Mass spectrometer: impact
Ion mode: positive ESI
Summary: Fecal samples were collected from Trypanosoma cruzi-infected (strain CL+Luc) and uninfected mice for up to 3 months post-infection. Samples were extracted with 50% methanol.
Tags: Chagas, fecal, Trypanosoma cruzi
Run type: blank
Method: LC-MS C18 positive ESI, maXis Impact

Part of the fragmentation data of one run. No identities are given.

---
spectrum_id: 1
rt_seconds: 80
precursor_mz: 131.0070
mz: [84.967,104.001,102.977,88.960,105.008,94.995,110.018,76.989,122.004,104.987]
intensity: [100,69,30,16,13,11,8,7,7,6]

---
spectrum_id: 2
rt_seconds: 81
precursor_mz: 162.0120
mz: [142.990,133.984,84.965,152.959,108.968,88.959,97.001,78.994,84.023,113.005]
intensity: [100,62,26,11,7,6,6,5,5,5]

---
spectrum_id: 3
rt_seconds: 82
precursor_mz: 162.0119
mz: [142.990,133.986,124.981,103.997,142.969,116.975,134.986,115.974,132.019,141.006]
intensity: [100,42,16,13,11,9,9,7,7,7]

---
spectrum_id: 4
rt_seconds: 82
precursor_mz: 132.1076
mz: [84.968,86.104,104.002,94.982,102.984,115.979,120.982,85.994,125.018,92.958]
intensity: [100,56,11,7,7,7,6,6,5,4]

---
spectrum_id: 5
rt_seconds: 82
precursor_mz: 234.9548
mz: [234.953,216.946,204.951,84.966,198.925,183.917,116.077,169.941,186.941,205.946]
intensity: [100,31,15,12,10,10,9,8,7,6]

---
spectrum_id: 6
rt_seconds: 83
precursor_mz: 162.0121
mz: [142.990,133.986,104.003,84.967,124.982,90.957,94.995,113.012,134.948,142.963]
intensity: [100,46,28,24,19,17,14,9,9,7]

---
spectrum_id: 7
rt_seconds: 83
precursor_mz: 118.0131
mz: [104.002,94.998,97.002,95.052,113.014,91.065,77.940,76.987,85.994,108.961]
intensity: [100,30,12,7,6,5,5,5,4,4]

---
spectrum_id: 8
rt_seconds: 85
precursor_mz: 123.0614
mz: [123.063,80.058,96.055,97.014,95.000,115.979,117.012,78.985,106.971,99.009]
intensity: [100,95,27,21,8,8,8,8,8,8]

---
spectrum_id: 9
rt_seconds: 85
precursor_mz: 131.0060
mz: [84.967,104.002,102.976,86.106,94.998,85.993,105.000,128.998,122.956,103.008]
intensity: [100,36,17,12,11,9,7,7,6,6]

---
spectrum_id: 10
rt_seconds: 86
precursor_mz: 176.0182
mz: [84.967,102.974,79.004,90.956,167.026,116.992,98.982,156.966,172.973,106.970]
intensity: [100,17,14,13,13,12,12,11,11,9]

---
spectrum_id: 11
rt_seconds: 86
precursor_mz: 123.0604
mz: [123.062,80.058,93.034,115.019,113.007,107.026,96.051,105.041,79.049,104.000]
intensity: [100,96,29,28,26,25,25,24,19,19]

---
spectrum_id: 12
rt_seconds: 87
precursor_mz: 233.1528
mz: [118.092,116.077,168.930,176.941,216.947,204.949,203.945,84.968,90.954,186.940]
intensity: [100,89,27,24,23,23,20,19,18,16]

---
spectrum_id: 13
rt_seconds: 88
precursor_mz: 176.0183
mz: [156.975,84.967,122.023,97.013,102.977,140.964,79.005,134.946,88.959,158.974]
intensity: [100,76,41,40,34,32,30,29,27,26]

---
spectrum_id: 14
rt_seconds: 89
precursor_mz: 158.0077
mz: [142.990,133.986,97.012,124.980,79.003,143.988,104.003,134.982,115.975,106.972]
intensity: [100,62,18,16,11,10,9,8,6,5]

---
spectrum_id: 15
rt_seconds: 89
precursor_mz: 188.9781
mz: [84.966,188.982,152.952,102.977,113.971,116.954,132.984,144.955,137.019,93.077]
intensity: [100,31,25,23,15,11,10,9,9,9]

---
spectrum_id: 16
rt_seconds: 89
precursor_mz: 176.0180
mz: [84.966,156.968,102.976,97.015,125.012,170.972,158.974,172.975,107.001,138.962]
intensity: [100,84,50,47,36,32,31,26,25,24]

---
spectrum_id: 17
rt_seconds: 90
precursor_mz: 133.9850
mz: [133.984,97.014,115.977,106.970,107.001,124.981,104.003,97.967,116.939,104.019]
intensity: [100,17,13,11,10,10,9,8,8,6]

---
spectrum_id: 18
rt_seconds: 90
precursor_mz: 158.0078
mz: [142.989,133.985,124.980,97.013,104.001,106.998,134.983,116.983,90.953,94.998]
intensity: [100,49,10,10,9,7,7,5,4,3]

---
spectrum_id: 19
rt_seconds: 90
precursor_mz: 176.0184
mz: [84.968,156.976,158.975,135.001,131.984,149.018,115.013,170.968,90.954,79.002]
intensity: [100,35,32,27,18,14,13,12,11,11]

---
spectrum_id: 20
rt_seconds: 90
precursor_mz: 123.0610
mz: [80.057,123.061,96.052,110.006,113.005,104.003,106.971,100.020,84.967,79.005]
intensity: [100,83,39,14,14,14,12,12,10,9]

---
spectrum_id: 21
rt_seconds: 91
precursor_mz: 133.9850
mz: [133.985,124.979,104.003,97.007,79.008,93.028,94.998,78.992,106.968,124.020]
intensity: [100,50,28,18,17,15,14,11,10,10]

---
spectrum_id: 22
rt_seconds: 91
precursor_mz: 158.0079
mz: [142.990,133.985,124.979,143.990,104.002,125.008,97.016,79.007,116.981,152.955]
intensity: [100,54,22,16,10,10,5,5,5,5]

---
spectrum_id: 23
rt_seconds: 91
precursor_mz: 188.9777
mz: [84.966,102.978,144.006,105.948,91.065,180.028,81.041,93.078,170.968,174.966]
intensity: [100,17,15,12,10,9,9,9,9,9]

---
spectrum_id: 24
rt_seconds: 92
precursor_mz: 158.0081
mz: [142.990,133.985,97.015,124.979,79.004,125.009,134.948,104.002,143.987,106.998]
intensity: [100,32,10,8,7,6,6,6,5,4]

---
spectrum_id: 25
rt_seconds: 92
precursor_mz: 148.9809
mz: [84.967,102.979,133.980,97.015,136.987,79.003,134.982,142.990,115.044,86.970]
intensity: [100,14,12,11,7,6,6,6,6,5]

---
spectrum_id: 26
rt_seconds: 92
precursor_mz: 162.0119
mz: [142.988,133.985,104.003,84.967,152.956,97.006,116.979,102.975,124.979,123.011]
intensity: [100,88,58,31,22,22,21,17,16,13]

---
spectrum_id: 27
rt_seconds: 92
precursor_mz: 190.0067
mz: [84.966,102.977,168.933,79.030,116.998,118.983,78.991,142.987,161.017,120.987]
intensity: [100,34,24,20,14,13,12,11,11,10]

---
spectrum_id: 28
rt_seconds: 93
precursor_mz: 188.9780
mz: [84.966,102.976,97.975,152.962,170.968,90.956,188.974,120.975,74.958,120.987]
intensity: [100,16,11,7,7,6,5,5,5,5]

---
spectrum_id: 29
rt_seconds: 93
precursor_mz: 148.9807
mz: [84.967,102.977,133.987,100.029,126.055,142.994,120.986,125.997,131.053,122.027]
intensity: [100,53,29,21,14,13,11,11,10,10]

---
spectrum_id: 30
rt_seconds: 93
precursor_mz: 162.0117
mz: [142.990,133.984,104.002,84.966,124.976,116.993,152.961,115.976,77.031,134.165]
intensity: [100,49,30,19,12,11,11,8,7,7]

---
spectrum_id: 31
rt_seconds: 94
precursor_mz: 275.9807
mz: [234.955,252.965,152.956,230.933,203.941,198.932,216.940,188.981,235.953,84.967]
intensity: [100,38,12,12,10,9,9,9,8,8]

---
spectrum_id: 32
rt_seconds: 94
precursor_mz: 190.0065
mz: [84.968,102.976,120.986,171.963,186.935,155.981,166.961,161.094,116.976,137.003]
intensity: [100,27,22,12,12,11,11,10,10,10]

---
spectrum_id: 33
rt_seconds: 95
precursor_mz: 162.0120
mz: [142.989,133.985,104.002,84.968,108.005,123.011,115.012,136.957,97.003,146.064]
intensity: [100,57,47,30,16,15,13,11,10,10]

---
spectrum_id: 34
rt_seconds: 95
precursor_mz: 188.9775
mz: [84.967,102.978,121.974,90.955,113.971,123.965,134.950,136.965,115.988,170.970]
intensity: [100,18,13,13,12,11,11,10,9,9]

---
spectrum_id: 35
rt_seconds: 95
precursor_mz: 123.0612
mz: [123.061,80.057,96.052,78.041,104.003,84.968,99.000,95.000,120.988,97.013]
intensity: [100,99,37,22,18,16,14,12,11,10]

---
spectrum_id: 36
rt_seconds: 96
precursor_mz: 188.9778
mz: [84.967,102.979,120.085,170.969,90.956,134.982,99.052,144.004,133.999,176.962]
intensity: [100,52,22,21,20,15,14,12,11,11]

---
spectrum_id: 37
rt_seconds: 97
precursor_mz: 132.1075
mz: [84.966,86.104,102.977,120.984,104.007,105.998,90.958,92.063,122.013,79.060]
intensity: [100,16,8,8,8,8,7,7,6,6]

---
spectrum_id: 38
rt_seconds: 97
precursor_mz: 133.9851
mz: [133.984,104.003,124.980,97.002,97.015,116.936,79.003,115.010,106.970,94.995]
intensity: [100,50,27,19,14,13,11,9,9,8]

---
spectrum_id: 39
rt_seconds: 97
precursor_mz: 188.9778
mz: [84.967,120.988,120.090,102.976,119.008,165.112,118.068,173.986,143.986,182.958]
intensity: [100,32,17,15,14,13,13,9,9,9]

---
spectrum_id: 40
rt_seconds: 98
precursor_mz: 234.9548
mz: [234.954,216.932,203.944,201.923,198.932,168.942,180.926,204.942,212.962,196.920]
intensity: [100,28,22,18,17,16,14,14,11,10]

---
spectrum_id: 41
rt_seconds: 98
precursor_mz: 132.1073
mz: [84.967,104.001,86.106,102.978,124.980,120.985,96.996,103.067,117.009,84.022]
intensity: [100,23,20,17,10,9,8,7,7,6]

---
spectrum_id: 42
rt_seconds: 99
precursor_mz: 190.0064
mz: [84.967,102.978,121.969,144.006,129.082,85.972,131.966,120.988,168.926,114.968]
intensity: [100,15,13,12,9,8,8,6,6,6]

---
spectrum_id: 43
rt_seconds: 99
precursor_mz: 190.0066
mz: [84.967,102.976,144.003,120.984,168.925,75.032,130.070,161.017,152.951,153.974]
intensity: [100,31,17,16,12,8,7,7,7,6]

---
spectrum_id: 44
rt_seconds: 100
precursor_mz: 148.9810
mz: [84.967,102.978,133.982,120.984,104.004,122.026,99.011,138.995,98.984,142.989]
intensity: [100,15,11,10,9,9,8,7,7,7]

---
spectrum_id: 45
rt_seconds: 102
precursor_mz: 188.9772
mz: [84.968,102.978,74.961,152.965,138.994,113.970,120.088,160.980,143.950,79.010]
intensity: [100,20,12,12,11,10,10,9,9,8]

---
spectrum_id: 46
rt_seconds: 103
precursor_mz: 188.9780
mz: [84.968,152.958,131.978,134.948,81.063,121.978,102.975,188.978,113.969,128.989]
intensity: [100,17,14,13,11,10,9,9,8,8]

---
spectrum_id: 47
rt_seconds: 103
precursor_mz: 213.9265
mz: [84.967,142.989,102.976,143.988,138.999,156.982,120.987,204.949,134.985,135.983]
intensity: [100,29,25,22,12,10,10,9,7,7]

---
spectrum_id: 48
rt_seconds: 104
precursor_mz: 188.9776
mz: [84.967,120.987,121.972,74.983,152.954,170.968,113.972,102.971,88.963,112.996]
intensity: [100,17,16,13,12,11,10,9,9,8]

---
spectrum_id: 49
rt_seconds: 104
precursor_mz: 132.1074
mz: [84.967,102.976,115.975,124.979,86.105,106.000,97.002,94.999,104.003,92.960]
intensity: [100,30,16,15,11,11,7,6,6,5]

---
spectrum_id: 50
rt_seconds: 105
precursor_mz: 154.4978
mz: [142.991,133.985,104.004,152.954,124.977,105.009,144.002,84.054,99.000,103.959]
intensity: [100,21,21,6,6,5,5,5,4,4]

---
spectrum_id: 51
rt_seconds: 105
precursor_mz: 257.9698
mz: [234.956,252.959,142.991,212.926,133.989,140.988,158.932,236.945,230.934,162.059]
intensity: [100,64,58,26,21,18,18,16,16,14]

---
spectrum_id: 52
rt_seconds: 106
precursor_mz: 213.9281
mz: [84.967,143.989,102.977,142.990,174.989,120.984,125.992,133.984,144.986,158.998]
intensity: [100,23,21,21,20,10,10,10,10,8]

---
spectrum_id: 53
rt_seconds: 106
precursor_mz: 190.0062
mz: [84.967,170.968,168.930,102.976,186.936,123.968,148.975,119.952,176.977,93.072]
intensity: [100,38,18,14,13,12,12,11,10,9]

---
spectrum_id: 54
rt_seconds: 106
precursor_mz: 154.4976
mz: [142.989,104.003,133.983,94.998,97.001,127.974,142.963,143.158,85.994,134.949]
intensity: [100,85,85,19,16,16,13,11,11,11]

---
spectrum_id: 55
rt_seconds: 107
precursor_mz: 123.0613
mz: [123.062,80.057,78.042,96.052,104.004,106.037,105.052,84.968,88.998,79.053]
intensity: [100,66,65,29,14,13,10,9,9,8]

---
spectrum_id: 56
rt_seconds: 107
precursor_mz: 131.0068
mz: [84.967,104.002,102.977,105.005,86.103,123.994,84.089,89.023,120.990,113.984]
intensity: [100,55,39,30,28,11,9,9,8,8]

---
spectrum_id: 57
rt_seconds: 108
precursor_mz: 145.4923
mz: [142.990,133.985,124.979,97.000,104.000,143.991,78.994,84.967,134.984,115.011]
intensity: [100,45,10,7,6,6,4,4,4,3]

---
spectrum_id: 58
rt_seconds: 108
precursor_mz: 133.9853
mz: [133.985,104.003,124.982,94.996,115.977,97.001,97.965,116.940,117.009,113.009]
intensity: [100,27,15,13,8,7,6,6,6,5]

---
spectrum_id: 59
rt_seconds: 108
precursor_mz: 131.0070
mz: [84.966,104.002,86.102,102.977,85.992,94.997,116.009,107.035,84.077,89.964]
intensity: [100,31,16,12,9,9,6,5,5,5]

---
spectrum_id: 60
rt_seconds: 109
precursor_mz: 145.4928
mz: [142.990,133.985,104.003,84.967,115.974,106.972,124.979,143.988,97.000,99.052]
intensity: [100,48,16,12,10,8,6,5,5,5]

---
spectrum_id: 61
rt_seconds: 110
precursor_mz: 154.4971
mz: [142.988,133.986,104.005,134.136,95.002,134.943,116.985,124.057,152.959,106.971]
intensity: [100,49,22,21,19,13,12,10,10,10]

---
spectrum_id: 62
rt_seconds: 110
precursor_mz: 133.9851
mz: [133.984,104.002,124.979,116.937,97.000,115.975,113.011,88.961,97.013,124.049]
intensity: [100,34,20,20,13,13,13,10,8,7]

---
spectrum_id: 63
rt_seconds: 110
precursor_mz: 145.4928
mz: [142.989,133.984,143.992,85.969,97.967,143.168,134.983,102.970,118.070,105.996]
intensity: [100,63,11,8,6,5,5,5,4,4]

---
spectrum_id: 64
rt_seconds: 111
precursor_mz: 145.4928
mz: [142.990,133.984,84.967,104.001,124.980,97.001,143.986,94.999,78.993,115.981]
intensity: [100,39,21,8,8,7,6,5,4,4]

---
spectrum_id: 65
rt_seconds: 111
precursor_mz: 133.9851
mz: [133.987,104.002,106.970,79.006,124.980,97.012,116.938,80.015,111.969,97.968]
intensity: [100,21,16,12,11,10,7,6,6,6]

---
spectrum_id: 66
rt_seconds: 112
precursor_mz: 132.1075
mz: [84.967,86.103,102.976,104.003,94.995,115.973,113.008,78.992,93.028,98.016]
intensity: [100,26,23,23,14,13,11,8,8,8]

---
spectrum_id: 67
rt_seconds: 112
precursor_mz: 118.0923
mz: [104.002,118.091,85.993,112.870,78.990,113.008,94.996,104.999,97.004,115.016]
intensity: [100,18,14,9,8,8,8,8,7,5]

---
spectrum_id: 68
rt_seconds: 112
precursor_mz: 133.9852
mz: [133.986,124.978,104.002,97.017,116.937,95.000,97.004,88.960,79.003,96.989]
intensity: [100,31,15,11,10,10,8,6,6,5]

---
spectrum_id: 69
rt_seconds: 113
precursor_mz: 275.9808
mz: [234.954,252.964,216.945,152.958,198.939,254.970,236.955,266.957,84.965,235.930]
intensity: [100,43,10,10,8,8,8,8,7,7]

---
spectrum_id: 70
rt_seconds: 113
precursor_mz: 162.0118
mz: [142.990,133.985,104.003,115.012,84.961,102.977,97.000,123.014,143.993,78.991]
intensity: [100,67,43,22,18,17,16,16,15,13]

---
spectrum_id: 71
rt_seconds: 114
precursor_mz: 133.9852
mz: [133.985,115.976,124.983,116.937,97.009,79.003,106.968,94.988,111.014,103.998]
intensity: [100,27,24,18,13,11,8,8,8,7]

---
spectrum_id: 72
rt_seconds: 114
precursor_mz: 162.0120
mz: [142.989,133.985,114.968,104.003,84.965,94.995,116.979,152.961,105.015,106.970]
intensity: [100,67,29,26,23,23,21,21,16,15]

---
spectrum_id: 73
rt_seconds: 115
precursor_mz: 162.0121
mz: [133.984,142.990,84.966,104.002,114.006,116.977,124.981,134.990,97.000,115.974]
intensity: [100,68,37,34,24,22,22,22,15,14]

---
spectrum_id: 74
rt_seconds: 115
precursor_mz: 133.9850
mz: [133.985,104.003,124.981,115.976,97.013,125.008,119.026,97.969,115.015,107.001]
intensity: [100,47,47,21,14,10,10,10,8,8]

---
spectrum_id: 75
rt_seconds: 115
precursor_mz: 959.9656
mz: [959.964,922.005,767.638,247.941,247.922,568.776,635.982,789.943,791.987,245.940]
intensity: [100,51,21,19,18,15,12,12,12,11]

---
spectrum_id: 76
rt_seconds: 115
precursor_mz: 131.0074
mz: [84.967,86.104,104.003,102.976,88.957,87.093,120.990,94.996,102.028,102.919]
intensity: [100,24,23,9,6,6,6,5,4,4]

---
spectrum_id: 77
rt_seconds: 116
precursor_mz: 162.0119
mz: [133.985,142.990,84.968,113.008,96.999,90.953,110.983,143.987,78.995,104.008]
intensity: [100,53,34,33,13,11,9,9,9,9]

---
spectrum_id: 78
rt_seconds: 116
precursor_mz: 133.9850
mz: [133.985,124.980,104.002,115.974,116.939,105.005,97.015,87.001,97.004,90.955]
intensity: [100,31,30,15,14,12,11,11,8,7]

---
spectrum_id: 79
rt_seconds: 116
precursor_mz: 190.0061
mz: [84.966,102.977,170.967,120.988,152.957,134.949,153.143,166.961,148.983,107.080]
intensity: [100,27,14,13,12,10,7,7,6,6]

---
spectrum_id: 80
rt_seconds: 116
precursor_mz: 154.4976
mz: [142.989,133.986,104.001,124.982,85.994,79.005,90.956,113.005,96.022,104.038]
intensity: [100,73,35,8,8,7,7,6,6,5]

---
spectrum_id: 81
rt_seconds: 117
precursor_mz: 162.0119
mz: [142.991,133.987,104.002,97.002,134.947,84.966,123.009,136.958,132.986,124.978]
intensity: [100,66,41,22,20,16,15,14,13,13]

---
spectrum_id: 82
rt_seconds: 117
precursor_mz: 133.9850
mz: [133.985,124.982,115.977,116.938,104.002,97.013,94.994,105.006,113.014,108.966]
intensity: [100,49,27,23,23,19,14,12,11,10]

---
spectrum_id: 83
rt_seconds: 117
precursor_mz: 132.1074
mz: [84.967,104.001,102.975,120.986,86.104,109.003,113.006,105.024,114.012,90.952]
intensity: [100,17,16,15,8,5,5,5,4,4]

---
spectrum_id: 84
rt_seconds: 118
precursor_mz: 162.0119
mz: [142.992,133.984,104.003,84.966,124.980,151.994,102.961,113.010,102.979,106.971]
intensity: [100,63,25,24,12,12,11,11,10,9]

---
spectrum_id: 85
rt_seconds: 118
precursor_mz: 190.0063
mz: [84.967,120.988,102.976,134.948,167.932,88.961,124.051,141.962,150.987,121.979]
intensity: [100,24,18,15,14,12,11,11,11,11]

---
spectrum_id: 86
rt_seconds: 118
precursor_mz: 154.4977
mz: [142.989,133.986,104.002,151.997,97.001,142.958,135.003,134.947,134.123,115.015]
intensity: [100,67,51,15,14,13,12,9,8,8]

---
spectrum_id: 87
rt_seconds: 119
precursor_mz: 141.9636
mz: [84.966,104.000,102.975,134.948,117.973,115.974,97.975,118.950,74.983,91.016]
intensity: [100,37,32,19,10,8,8,8,8,8]

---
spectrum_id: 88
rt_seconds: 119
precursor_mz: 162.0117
mz: [142.990,133.986,84.968,104.002,97.002,151.993,134.945,116.977,93.963,115.015]
intensity: [100,42,22,21,14,11,10,10,9,8]

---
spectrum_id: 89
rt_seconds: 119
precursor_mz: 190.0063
mz: [84.968,102.977,120.970,120.985,136.950,132.913,77.028,144.969,90.954,168.929]
intensity: [100,36,21,16,16,15,14,13,12,12]

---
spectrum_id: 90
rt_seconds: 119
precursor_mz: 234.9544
mz: [234.953,216.939,204.952,186.941,196.925,154.955,119.007,183.917,203.938,168.975]
intensity: [100,22,12,9,8,8,7,7,7,7]

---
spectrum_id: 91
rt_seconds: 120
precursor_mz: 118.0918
mz: [104.003,97.000,94.996,118.093,113.008,78.992,115.017,94.959,104.996,85.986]
intensity: [100,28,27,20,11,8,7,6,6,5]

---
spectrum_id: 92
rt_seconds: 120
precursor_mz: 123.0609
mz: [80.057,123.060,104.002,96.051,84.967,81.059,97.015,104.997,77.015,78.042]
intensity: [100,97,79,33,24,16,14,14,13,13]

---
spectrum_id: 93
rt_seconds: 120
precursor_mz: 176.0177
mz: [84.967,156.972,97.015,86.012,134.947,106.999,98.982,116.939,138.959,125.006]
intensity: [100,48,31,29,28,22,20,19,19,17]

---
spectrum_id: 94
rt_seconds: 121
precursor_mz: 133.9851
mz: [133.986,104.003,97.003,105.005,97.966,78.993,90.954,116.925,124.982,86.105]
intensity: [100,29,16,7,6,4,4,4,4,4]

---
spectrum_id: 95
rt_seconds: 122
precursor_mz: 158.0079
mz: [142.990,133.983,104.002,143.988,97.017,125.006,79.004,115.976,134.948,152.957]
intensity: [100,47,15,12,12,8,7,7,6,5]

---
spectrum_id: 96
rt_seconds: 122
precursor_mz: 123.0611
mz: [80.058,123.061,94.998,77.046,106.003,106.052,99.009,83.066,96.052,105.076]
intensity: [100,87,25,10,10,9,9,9,9,8]

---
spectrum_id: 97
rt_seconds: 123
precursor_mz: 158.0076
mz: [142.990,133.986,124.979,97.015,143.989,151.995,90.955,104.003,106.999,125.007]
intensity: [100,74,25,15,11,10,8,7,6,6]

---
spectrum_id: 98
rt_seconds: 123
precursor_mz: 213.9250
mz: [84.967,102.978,143.991,174.989,142.988,133.982,203.947,122.972,168.976,201.926]
intensity: [100,24,19,14,13,12,10,9,8,8]

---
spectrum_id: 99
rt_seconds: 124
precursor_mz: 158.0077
mz: [142.990,133.985,124.981,79.006,97.015,104.000,152.956,143.989,115.975,97.002]
intensity: [100,59,16,13,8,8,7,6,6,5]

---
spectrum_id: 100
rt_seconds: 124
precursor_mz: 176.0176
mz: [84.967,134.947,102.978,97.013,138.967,156.970,125.009,170.969,131.004,149.018]
intensity: [100,28,28,27,24,23,22,22,16,14]

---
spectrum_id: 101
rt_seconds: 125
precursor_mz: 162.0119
mz: [142.990,133.985,104.004,84.967,124.981,123.009,105.006,93.028,97.002,113.004]
intensity: [100,69,49,35,23,18,17,16,14,12]

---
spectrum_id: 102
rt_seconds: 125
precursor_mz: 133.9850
mz: [133.985,115.974,124.979,104.000,116.938,105.011,123.013,106.970,88.962,79.006]
intensity: [100,31,19,18,13,9,9,8,7,7]

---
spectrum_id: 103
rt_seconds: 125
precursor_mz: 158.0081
mz: [142.990,133.985,124.981,79.006,97.013,104.001,143.987,152.958,153.001,125.007]
intensity: [100,42,12,11,10,10,7,6,5,5]

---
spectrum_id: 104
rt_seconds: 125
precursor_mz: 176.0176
mz: [84.967,158.973,156.968,97.009,138.963,170.968,152.950,102.975,176.016,88.025]
intensity: [100,43,36,32,28,23,22,17,17,17]

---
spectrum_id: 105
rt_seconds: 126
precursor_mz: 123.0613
mz: [123.060,78.043,104.004,80.056,97.013,95.000,96.053,108.990,117.006,83.982]
intensity: [100,45,38,34,12,12,12,11,11,9]

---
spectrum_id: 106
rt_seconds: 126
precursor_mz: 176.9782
mz: [84.966,97.015,158.976,134.949,149.019,106.996,140.962,170.971,131.016,142.994]
intensity: [100,42,37,31,22,21,20,19,18,14]

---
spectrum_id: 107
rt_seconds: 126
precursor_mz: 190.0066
mz: [84.967,121.973,142.992,173.012,165.008,185.936,168.928,120.078,139.959,147.000]
intensity: [100,27,22,14,12,12,11,11,11,10]

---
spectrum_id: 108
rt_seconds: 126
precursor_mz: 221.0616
mz: [108.075,186.093,221.062,84.967,185.089,188.979,107.067,102.978,159.093,152.962]
intensity: [100,74,61,50,40,26,23,17,15,12]

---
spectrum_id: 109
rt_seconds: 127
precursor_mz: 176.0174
mz: [84.967,156.977,97.013,152.960,88.958,125.006,79.003,147.003,134.948,173.164]
intensity: [100,36,26,24,19,17,15,14,11,11]

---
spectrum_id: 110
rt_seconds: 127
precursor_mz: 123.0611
mz: [80.056,123.060,104.001,96.049,97.003,81.057,97.018,94.007,88.959,105.053]
intensity: [100,97,59,24,21,17,15,14,11,11]

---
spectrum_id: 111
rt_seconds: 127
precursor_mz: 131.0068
mz: [84.967,86.103,102.977,104.001,88.961,120.033,94.996,104.971,113.972,112.973]
intensity: [100,17,14,10,9,9,7,6,6,6]

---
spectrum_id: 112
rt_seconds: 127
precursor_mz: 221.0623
mz: [108.073,185.086,186.094,221.064,84.966,81.064,80.055,107.065,134.949,147.004]
intensity: [100,69,45,35,31,26,22,22,19,19]

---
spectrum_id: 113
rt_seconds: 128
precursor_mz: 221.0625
mz: [108.075,221.063,186.096,84.967,107.069,170.961,206.994,185.086,79.036,172.961]
intensity: [100,78,59,48,33,25,24,22,17,16]

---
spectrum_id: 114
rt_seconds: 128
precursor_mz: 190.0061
mz: [84.967,102.978,133.987,78.012,102.030,134.004,105.024,141.997,121.091,143.003]
intensity: [100,19,11,9,8,8,8,7,7,7]

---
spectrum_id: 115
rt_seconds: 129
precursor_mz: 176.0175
mz: [84.965,156.967,125.009,138.955,102.975,170.968,152.958,88.959,135.951,112.941]
intensity: [100,47,27,23,19,19,16,14,13,13]

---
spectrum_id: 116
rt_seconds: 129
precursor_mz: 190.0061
mz: [84.968,152.962,102.978,170.967,158.924,130.914,185.949,136.946,131.969,76.956]
intensity: [100,24,18,16,10,10,10,8,7,7]

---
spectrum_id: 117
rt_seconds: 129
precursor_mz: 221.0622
mz: [108.075,185.084,221.063,186.096,107.065,84.968,170.966,109.085,102.977,186.070]
intensity: [100,76,66,49,41,26,22,15,13,13]

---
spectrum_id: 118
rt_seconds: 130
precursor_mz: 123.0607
mz: [123.060,80.057,78.041,96.051,104.004,99.012,96.997,93.028,105.029,94.073]
intensity: [100,44,27,27,12,12,11,8,8,7]
